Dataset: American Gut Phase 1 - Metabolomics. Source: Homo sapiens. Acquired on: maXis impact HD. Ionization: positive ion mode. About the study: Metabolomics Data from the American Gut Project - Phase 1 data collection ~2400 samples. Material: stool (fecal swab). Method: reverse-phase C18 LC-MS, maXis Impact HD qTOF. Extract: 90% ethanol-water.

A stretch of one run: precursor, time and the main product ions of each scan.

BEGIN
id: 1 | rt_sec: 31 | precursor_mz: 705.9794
125.9862 : 7
282.9649 : 8
477.7546 : 9
509.9426 : 6
517.9974 : 9
525.8839 : 7
542.8654 : 8
553.9558 : 11
562.0161 : 11
597.9622 : 7
602.0297 : 33
604.3896 : 9
622.0186 : 7
632.9606 : 8
644.0045 : 100
644.2213 : 9
645.0172 : 19
705.9786 : 57
END

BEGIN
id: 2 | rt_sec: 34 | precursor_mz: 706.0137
86.9070 : 5
164.9195 : 8
203.0280 : 8
303.9655 : 8
343.8669 : 9
371.0190 : 6
386.9626 : 7
449.0167 : 6
453.9921 : 8
509.5719 : 6
547.8126 : 7
582.0211 : 8
602.0172 : 22
603.0308 : 8
643.8776 : 5
644.0081 : 100
645.0161 : 11
653.5082 : 8
END

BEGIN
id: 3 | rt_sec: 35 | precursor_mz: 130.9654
84.9619 : 23
85.1147 : 5
86.0956 : 100
88.9546 : 4
102.9359 : 3
END

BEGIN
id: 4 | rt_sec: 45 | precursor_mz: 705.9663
144.0027 : 7
323.7361 : 7
369.9120 : 8
386.9061 : 9
391.7787 : 11
468.8566 : 8
518.0129 : 11
540.0134 : 14
562.0112 : 7
587.8444 : 7
602.0275 : 14
602.0543 : 12
615.5294 : 9
644.0096 : 100
644.1217 : 7
645.0112 : 9
663.0565 : 10
685.9827 : 9
END

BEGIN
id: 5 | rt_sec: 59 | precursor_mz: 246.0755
88.0363 : 3
104.0744 : 4
125.0033 : 8
126.0111 : 100
127.0134 : 9
140.9995 : 6
144.0192 : 7
145.0294 : 3
146.0167 : 4
170.0368 : 3
195.0335 : 8
198.0345 : 18
200.0294 : 4
202.0261 : 3
223.9025 : 3
227.0622 : 19
228.0605 : 3
246.0752 : 9
END

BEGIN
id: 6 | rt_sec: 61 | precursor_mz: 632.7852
148.0370 : 5
148.0617 : 4
174.0141 : 6
187.0486 : 4
192.0545 : 23
199.8865 : 4
219.0394 : 4
233.0572 : 49
234.0658 : 5
314.9605 : 8
318.9047 : 4
336.9434 : 4
360.7972 : 8
360.9656 : 100
361.9726 : 15
487.8614 : 6
488.8926 : 4
614.7709 : 16
END

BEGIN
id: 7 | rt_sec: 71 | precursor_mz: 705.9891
246.9229 : 15
412.7652 : 11
433.9967 : 13
476.9950 : 11
510.6921 : 12
558.8107 : 11
583.0300 : 8
594.0037 : 8
602.0229 : 20
614.1243 : 9
622.0287 : 9
643.7059 : 9
644.0138 : 100
644.9954 : 10
645.0458 : 10
658.7487 : 9
703.9946 : 9
705.9836 : 44
END

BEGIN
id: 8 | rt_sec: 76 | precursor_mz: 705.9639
248.9894 : 9
268.9258 : 5
334.8119 : 5
371.9579 : 7
397.2459 : 5
413.9870 : 7
416.8660 : 7
453.9892 : 7
518.7869 : 6
529.8785 : 7
602.0241 : 12
602.0764 : 6
611.4048 : 9
638.8572 : 7
644.0123 : 100
645.0059 : 15
645.0566 : 8
688.8478 : 6
END

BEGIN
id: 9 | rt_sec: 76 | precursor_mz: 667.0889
210.9171 : 10
224.9581 : 7
269.9366 : 7
283.9933 : 7
290.9226 : 14
292.9440 : 7
331.9517 : 7
408.8806 : 9
413.9742 : 6
475.9952 : 15
477.9823 : 13
538.7927 : 6
539.9799 : 7
541.0104 : 7
596.3856 : 7
620.3052 : 7
622.0345 : 100
623.0353 : 10
END

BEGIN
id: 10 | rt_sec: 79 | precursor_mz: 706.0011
84.0790 : 8
142.9428 : 8
160.0259 : 12
274.9381 : 6
276.1885 : 7
296.9346 : 10
341.2328 : 6
517.7659 : 11
518.0023 : 11
558.8362 : 13
582.0141 : 9
602.0193 : 14
625.0306 : 9
644.0102 : 100
645.0158 : 29
685.9807 : 8
702.0368 : 8
705.9919 : 54
END

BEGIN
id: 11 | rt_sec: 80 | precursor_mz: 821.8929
186.9913 : 11
198.0789 : 16
301.9304 : 13
374.9873 : 63
449.0177 : 24
475.8091 : 15
500.8771 : 14
528.8807 : 39
531.2977 : 11
542.8951 : 28
573.9317 : 12
591.9439 : 41
602.9147 : 22
644.0158 : 21
657.7900 : 14
779.9133 : 12
803.8731 : 100
804.8739 : 15
END

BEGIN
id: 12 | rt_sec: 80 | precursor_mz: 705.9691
80.9451 : 7
164.9654 : 9
208.9201 : 7
240.8911 : 6
323.9296 : 9
351.9088 : 9
352.9371 : 7
473.9195 : 6
517.9963 : 6
518.1675 : 10
582.0106 : 11
594.8377 : 7
602.0251 : 22
605.8870 : 6
622.0149 : 8
632.0945 : 9
644.0095 : 100
645.0188 : 22
END

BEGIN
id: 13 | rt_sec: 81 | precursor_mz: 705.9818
84.9612 : 7
204.9245 : 8
212.9178 : 9
276.9979 : 9
328.9513 : 11
394.9672 : 6
433.4215 : 8
544.8701 : 6
552.8045 : 7
574.9069 : 13
602.0234 : 28
642.6630 : 7
644.0100 : 100
645.0255 : 17
652.7746 : 6
666.9582 : 8
685.9728 : 8
705.9855 : 63
END

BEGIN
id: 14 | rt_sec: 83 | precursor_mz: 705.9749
207.9587 : 7
247.9314 : 7
288.9443 : 10
331.9515 : 6
380.9042 : 7
401.8676 : 9
409.3924 : 9
514.1382 : 6
591.1444 : 11
597.3324 : 9
602.0187 : 17
644.0119 : 100
645.0219 : 8
649.0825 : 10
674.4017 : 7
677.9886 : 7
685.9835 : 12
705.9763 : 63
END

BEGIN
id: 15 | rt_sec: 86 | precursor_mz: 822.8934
160.0444 : 11
188.0564 : 10
257.9387 : 13
339.9442 : 12
374.9867 : 27
375.9922 : 12
450.0310 : 18
500.8713 : 17
528.8689 : 13
560.8964 : 18
575.9089 : 11
602.9163 : 22
626.7693 : 15
676.4336 : 11
693.9837 : 12
803.8748 : 100
804.8817 : 19
822.8906 : 15
END

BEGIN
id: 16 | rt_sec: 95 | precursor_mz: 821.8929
357.9677 : 16
374.9822 : 38
413.8117 : 22
449.0164 : 28
469.8478 : 18
500.8807 : 29
558.9297 : 12
560.9046 : 12
575.9374 : 17
576.9487 : 13
602.9177 : 25
622.0365 : 14
626.7825 : 23
656.7817 : 15
730.8303 : 18
803.8751 : 100
804.8745 : 28
821.8875 : 48
END

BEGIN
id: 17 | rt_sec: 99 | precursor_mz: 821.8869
285.9303 : 15
301.9295 : 16
321.1071 : 16
362.9820 : 20
374.9857 : 42
375.9797 : 13
422.8543 : 14
449.0174 : 13
469.8381 : 14
528.8799 : 26
560.8959 : 23
626.7744 : 22
641.7825 : 14
652.7913 : 20
657.8023 : 14
803.8754 : 100
804.8765 : 37
821.8934 : 99
END

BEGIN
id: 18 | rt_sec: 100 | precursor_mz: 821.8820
301.9388 : 20
374.9891 : 32
449.0204 : 46
451.8263 : 28
466.0426 : 16
484.8573 : 23
500.8792 : 46
501.8848 : 19
528.8776 : 26
542.8939 : 39
591.9471 : 17
602.9115 : 18
653.9659 : 19
656.7858 : 17
730.8334 : 26
803.8831 : 100
804.8743 : 27
821.8881 : 94
END

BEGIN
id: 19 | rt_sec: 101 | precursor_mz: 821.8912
176.0354 : 19
301.9309 : 30
357.9569 : 16
374.9833 : 40
449.0233 : 29
450.0260 : 17
500.8824 : 33
501.8872 : 22
560.9012 : 35
575.9202 : 18
602.9138 : 36
652.9834 : 18
656.7875 : 20
730.8154 : 36
779.8814 : 20
803.8714 : 89
804.8881 : 26
821.8969 : 100
END

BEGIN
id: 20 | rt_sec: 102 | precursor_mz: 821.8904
357.9622 : 15
374.9815 : 34
375.9870 : 26
403.0225 : 17
413.8149 : 19
431.0056 : 17
449.0156 : 39
500.8813 : 32
528.8656 : 19
542.8950 : 24
560.9054 : 20
575.9235 : 13
602.9040 : 22
639.7531 : 22
656.7830 : 15
803.8735 : 100
804.8773 : 30
821.8885 : 81
END

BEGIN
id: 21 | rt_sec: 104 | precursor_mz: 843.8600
366.4352 : 7
378.1814 : 7
403.0041 : 7
458.0039 : 9
499.0360 : 8
501.9300 : 7
528.8166 : 7
529.8747 : 18
550.0103 : 8
588.5093 : 8
622.1559 : 7
643.9909 : 12
697.9374 : 7
713.8394 : 12
721.7161 : 9
840.8564 : 19
841.3576 : 9
843.8643 : 100
END

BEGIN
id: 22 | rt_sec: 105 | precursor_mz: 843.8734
237.9747 : 8
298.2486 : 7
311.3802 : 7
336.3442 : 6
439.4223 : 8
475.0028 : 10
489.6552 : 8
517.9902 : 7
521.0871 : 6
522.9016 : 8
602.9222 : 24
622.0245 : 11
623.3929 : 6
644.0104 : 9
751.0181 : 7
780.7811 : 7
822.8296 : 8
843.8721 : 100
END

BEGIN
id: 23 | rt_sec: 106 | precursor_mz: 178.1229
91.0537 : 19
107.9955 : 10
119.0502 : 9
140.9624 : 10
150.0208 : 11
178.1199 : 100
END

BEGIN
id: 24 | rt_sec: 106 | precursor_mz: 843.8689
219.0974 : 6
225.0800 : 7
284.9319 : 6
374.9655 : 5
429.9323 : 5
430.4172 : 7
434.8391 : 5
435.9942 : 5
467.8449 : 6
531.7148 : 6
549.0596 : 6
602.9056 : 15
603.9030 : 10
622.0367 : 6
693.9860 : 8
824.8848 : 6
840.8437 : 11
843.8752 : 100
END

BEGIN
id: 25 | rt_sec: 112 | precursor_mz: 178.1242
86.9648 : 5
91.0578 : 8
119.0479 : 47
125.9581 : 6
132.9641 : 5
158.9745 : 7
167.0201 : 8
178.1237 : 100
END

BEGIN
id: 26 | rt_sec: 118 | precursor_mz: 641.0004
131.0715 : 18
170.9973 : 13
185.9488 : 16
189.0387 : 20
204.9733 : 17
309.9430 : 15
310.9729 : 13
394.0236 : 15
504.1205 : 20
519.0215 : 17
580.7441 : 15
582.0060 : 18
596.1801 : 18
601.9830 : 15
602.0316 : 56
610.9612 : 16
623.0337 : 14
641.0030 : 100
END

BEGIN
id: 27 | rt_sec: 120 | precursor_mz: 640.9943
206.9807 : 77
241.1000 : 86
292.0007 : 74
306.8934 : 57
337.9756 : 74
366.8722 : 66
386.9140 : 74
454.1530 : 60
472.0765 : 54
511.1875 : 66
521.9431 : 63
541.0193 : 66
555.3036 : 100
602.0097 : 51
602.0361 : 54
606.1038 : 51
607.0184 : 94
632.0339 : 60
END

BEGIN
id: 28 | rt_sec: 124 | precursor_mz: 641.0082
168.0381 : 47
184.9694 : 33
192.8863 : 31
213.9877 : 30
305.1873 : 41
316.9448 : 40
380.0807 : 29
393.9714 : 47
396.1638 : 57
480.9542 : 34
508.8310 : 34
519.9927 : 37
569.5353 : 43
591.3343 : 30
602.0284 : 71
603.0372 : 36
624.2642 : 37
641.0028 : 100
END

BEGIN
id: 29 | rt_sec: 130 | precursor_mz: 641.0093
268.9754 : 38
278.9778 : 26
285.0794 : 26
323.9619 : 30
422.8783 : 30
436.1934 : 22
437.1697 : 25
438.0411 : 35
450.7666 : 22
503.8791 : 43
514.0538 : 22
549.0434 : 22
562.0110 : 34
569.0145 : 23
582.0594 : 27
583.0305 : 32
599.9563 : 23
602.0264 : 100
END

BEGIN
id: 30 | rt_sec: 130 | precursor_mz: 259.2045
144.0567 : 25
165.0373 : 34
207.0955 : 24
209.0871 : 24
213.0000 : 23
216.9408 : 20
220.7513 : 19
225.0638 : 22
259.2041 : 100
END

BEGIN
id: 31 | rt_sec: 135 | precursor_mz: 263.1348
123.1174 : 6
142.1190 : 7
149.0417 : 7
191.0271 : 4
194.9779 : 6
207.1003 : 4
224.9430 : 3
234.1210 : 3
244.1654 : 4
245.9766 : 5
261.1315 : 100
263.1338 : 43
END

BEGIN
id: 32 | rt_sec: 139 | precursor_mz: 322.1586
99.0436 : 17
138.0618 : 18
143.1144 : 9
159.0257 : 13
164.0774 : 21
181.0325 : 16
181.0997 : 13
182.0804 : 30
198.8881 : 13
233.0519 : 11
238.9922 : 15
251.0858 : 15
276.2485 : 13
277.0925 : 10
295.0899 : 10
303.1423 : 100
304.1435 : 23
END

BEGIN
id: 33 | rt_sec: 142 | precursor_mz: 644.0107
81.0298 : 4
136.0419 : 5
175.0553 : 5
348.9990 : 5
400.1931 : 5
402.3959 : 5
418.1983 : 5
441.8687 : 5
444.9664 : 4
453.8919 : 4
518.3020 : 4
531.8436 : 5
570.6330 : 5
602.9885 : 4
606.8567 : 4
637.9561 : 4
641.0082 : 17
644.0093 : 100
END

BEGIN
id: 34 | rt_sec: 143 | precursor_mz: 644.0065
187.0969 : 5
231.0188 : 6
266.9448 : 5
467.0424 : 5
477.6965 : 5
546.1847 : 4
582.0052 : 5
602.0218 : 11
603.0215 : 5
603.2767 : 7
607.6978 : 5
619.4974 : 5
641.0027 : 18
641.1719 : 5
641.4949 : 5
641.9997 : 5
642.1976 : 4
644.0154 : 100
END

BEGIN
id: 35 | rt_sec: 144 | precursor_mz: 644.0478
177.0497 : 26
190.1675 : 31
212.9155 : 46
217.0097 : 25
306.0837 : 18
341.1794 : 18
390.8349 : 18
393.9691 : 19
422.0807 : 22
463.9992 : 18
487.9951 : 44
546.0555 : 26
561.9947 : 20
602.0336 : 100
613.3967 : 22
623.0297 : 18
641.0008 : 81
641.0646 : 31
END

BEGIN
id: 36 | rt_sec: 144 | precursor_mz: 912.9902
117.0711 : 9
120.0104 : 13
140.0250 : 8
145.0043 : 6
145.9880 : 10
186.0325 : 100
310.1563 : 7
383.0401 : 8
391.0358 : 7
396.9844 : 9
448.3680 : 6
475.0446 : 6
516.9023 : 7
517.9351 : 9
599.8111 : 7
622.0328 : 6
644.0270 : 13
912.9894 : 58
END

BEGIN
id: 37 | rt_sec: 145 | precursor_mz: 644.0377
180.0993 : 63
220.0270 : 33
227.8987 : 31
246.9516 : 51
247.9384 : 73
253.0569 : 31
263.1606 : 34
316.0332 : 43
329.9596 : 31
375.0087 : 34
412.9651 : 31
454.9174 : 55
499.0559 : 45
521.9934 : 46
602.0239 : 66
617.9689 : 94
641.0010 : 100
641.5176 : 92
END

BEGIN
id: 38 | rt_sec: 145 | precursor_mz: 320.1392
161.0111 : 15
164.0685 : 24
174.9805 : 27
179.1058 : 20
203.1108 : 17
217.1051 : 28
228.1264 : 15
233.0704 : 22
235.1113 : 18
261.1365 : 100
273.0377 : 19
275.1092 : 47
285.1657 : 16
300.9928 : 26
320.1400 : 69
END

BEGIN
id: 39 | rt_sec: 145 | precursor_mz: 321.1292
90.9785 : 2
120.9985 : 3
235.0525 : 2
244.9250 : 2
253.9657 : 2
261.0727 : 4
261.1277 : 8
262.1480 : 4
310.8304 : 2
312.8882 : 2
318.9522 : 3
319.1368 : 100
321.1311 : 18
END

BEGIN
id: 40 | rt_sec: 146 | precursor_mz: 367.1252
83.0989 : 6
99.0446 : 5
121.0980 : 5
128.0717 : 7
145.0186 : 7
187.0043 : 10
189.0454 : 7
231.0560 : 6
251.0782 : 12
277.0978 : 8
278.0932 : 7
283.0022 : 6
284.1424 : 5
321.1209 : 100
322.1286 : 8
323.1378 : 6
357.9000 : 7
365.1933 : 15
END

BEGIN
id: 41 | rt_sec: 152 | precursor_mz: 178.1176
89.9394 : 20
91.0521 : 28
119.0482 : 100
126.9724 : 43
137.9617 : 34
155.9717 : 33
156.9773 : 24
159.0040 : 29
167.9781 : 34
175.0295 : 31
END

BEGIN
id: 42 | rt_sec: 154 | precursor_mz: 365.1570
114.9634 : 4
186.1111 : 5
225.1491 : 4
231.0594 : 3
233.0644 : 3
245.0132 : 3
275.1557 : 3
277.0862 : 5
305.1591 : 17
306.0120 : 3
316.8371 : 3
337.0822 : 3
341.2370 : 3
343.7731 : 3
346.1082 : 5
363.1125 : 5
363.1611 : 100
365.1605 : 63
END

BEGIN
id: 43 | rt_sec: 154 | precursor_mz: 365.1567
305.1571 : 11
306.1588 : 2
363.1633 : 100
365.1586 : 16
END

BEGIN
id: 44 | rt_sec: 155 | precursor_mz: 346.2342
89.0593 : 46
90.0615 : 5
133.0856 : 48
134.0888 : 8
177.1133 : 20
178.1129 : 3
221.1423 : 3
283.1718 : 2
309.1954 : 5
327.2018 : 100
328.2076 : 18
329.2055 : 5
344.2253 : 6
END

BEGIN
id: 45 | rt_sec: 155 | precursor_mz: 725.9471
327.1832 : 11
332.9436 : 10
346.9088 : 9
358.8979 : 11
360.0166 : 13
368.9815 : 10
385.1437 : 9
410.0595 : 10
420.9397 : 10
432.9485 : 20
506.9661 : 13
526.7401 : 11
566.7858 : 10
598.0370 : 100
622.0248 : 13
631.7476 : 9
709.8906 : 9
725.9517 : 13
END

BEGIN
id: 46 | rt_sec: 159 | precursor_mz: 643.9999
125.0567 : 29
155.0839 : 37
203.0665 : 33
303.9867 : 42
354.9099 : 27
469.4934 : 31
480.7234 : 31
491.5472 : 34
509.9171 : 34
528.7927 : 33
551.3677 : 28
562.0106 : 59
569.0432 : 32
586.1583 : 31
591.0728 : 38
602.0389 : 43
623.5064 : 30
641.0049 : 100
END

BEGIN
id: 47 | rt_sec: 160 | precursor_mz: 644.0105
89.0596 : 11
134.9835 : 9
240.8985 : 11
260.9467 : 11
279.0337 : 12
291.0960 : 11
341.1788 : 9
353.9684 : 10
419.3701 : 13
420.9958 : 12
423.0070 : 15
510.5590 : 8
518.0009 : 18
528.1130 : 8
602.0498 : 10
624.0555 : 9
640.9843 : 26
644.0143 : 100
END

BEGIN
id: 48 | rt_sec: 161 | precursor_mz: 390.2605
89.0592 : 32
133.0852 : 27
134.0905 : 5
177.1123 : 21
178.1165 : 3
221.1371 : 5
239.1510 : 3
265.1662 : 2
283.1752 : 5
327.1999 : 5
371.2271 : 100
372.2314 : 21
373.2328 : 6
388.2540 : 16
END

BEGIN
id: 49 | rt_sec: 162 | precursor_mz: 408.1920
146.0233 : 3
165.0810 : 2
185.8734 : 2
238.1881 : 3
301.1278 : 2
308.0349 : 3
317.3673 : 2
349.1833 : 51
350.1870 : 7
382.9006 : 3
408.1925 : 100
END

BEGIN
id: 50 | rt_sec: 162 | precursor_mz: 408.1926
349.1838 : 55
350.1821 : 9
408.1936 : 100
END

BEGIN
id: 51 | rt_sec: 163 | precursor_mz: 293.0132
83.0858 : 7
102.9690 : 6
125.0313 : 8
125.9639 : 5
172.0090 : 7
192.0511 : 6
235.9801 : 11
252.9665 : 9
271.0420 : 8
278.1197 : 12
282.0408 : 10
293.0166 : 100
END

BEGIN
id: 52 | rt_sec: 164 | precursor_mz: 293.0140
84.9593 : 7
101.9822 : 7
143.0922 : 8
165.9713 : 6
220.0102 : 8
220.8837 : 8
231.1146 : 6
235.9769 : 5
246.1676 : 5
246.9916 : 4
249.0614 : 8
257.1790 : 7
267.0600 : 5
270.1596 : 7
273.0799 : 4
273.8954 : 6
274.1344 : 6
293.0156 : 100
END

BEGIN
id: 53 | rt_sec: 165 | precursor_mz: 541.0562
92.0477 : 2
116.0259 : 4
156.0115 : 48
271.0317 : 100
272.0346 : 16
273.0298 : 7
END

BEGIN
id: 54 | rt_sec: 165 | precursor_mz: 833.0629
271.0300 : 3
293.0139 : 100
294.0146 : 13
295.0108 : 7
563.0352 : 15
564.0448 : 3
565.0270 : 3
END

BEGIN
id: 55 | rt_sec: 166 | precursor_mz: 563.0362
81.0316 : 5
148.0756 : 6
154.0947 : 6
189.0238 : 8
234.9616 : 6
250.0084 : 6
264.1075 : 6
271.0296 : 17
293.0137 : 100
294.0180 : 14
295.0063 : 8
311.0334 : 13
344.9895 : 6
401.0309 : 7
425.0176 : 7
429.0497 : 8
483.1212 : 6
509.8538 : 7
END

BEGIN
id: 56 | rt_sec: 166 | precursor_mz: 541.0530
131.0006 : 6
156.0096 : 26
157.0122 : 10
164.0328 : 7
224.8775 : 6
225.1380 : 6
227.0998 : 6
271.0320 : 100
272.0209 : 10
273.0257 : 12
310.9504 : 6
321.9995 : 6
344.9738 : 6
346.1382 : 7
385.0121 : 6
403.0244 : 6
419.0442 : 6
517.3445 : 7
END

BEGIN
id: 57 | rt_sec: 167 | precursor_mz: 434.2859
89.0593 : 34
133.0851 : 34
134.0899 : 3
177.1124 : 20
221.1383 : 8
239.1501 : 2
265.1648 : 2
309.1920 : 2
327.2041 : 3
371.2292 : 3
415.2532 : 100
416.2571 : 24
417.2589 : 6
432.2807 : 36
END

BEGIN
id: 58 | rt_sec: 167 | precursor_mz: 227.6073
85.0573 : 15
126.0450 : 20
128.9501 : 12
139.0517 : 15
159.0040 : 14
159.9688 : 15
161.0648 : 89
163.9363 : 12
166.9818 : 20
183.0761 : 60
189.0405 : 24
194.0248 : 15
196.0919 : 24
205.0141 : 15
205.0611 : 15
205.0938 : 100
206.0962 : 25
207.0546 : 61
END

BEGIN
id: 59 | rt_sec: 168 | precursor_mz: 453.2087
393.2098 : 18
394.2208 : 2
451.2146 : 100
453.2106 : 23
END

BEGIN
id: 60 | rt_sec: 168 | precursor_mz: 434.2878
89.0592 : 34
133.0856 : 37
134.0888 : 3
177.1119 : 18
178.1136 : 3
221.1370 : 6
265.1625 : 4
283.1764 : 2
309.1894 : 3
327.1999 : 3
371.2299 : 4
415.2545 : 100
416.2579 : 23
417.2657 : 4
432.2807 : 30
434.2850 : 4
END
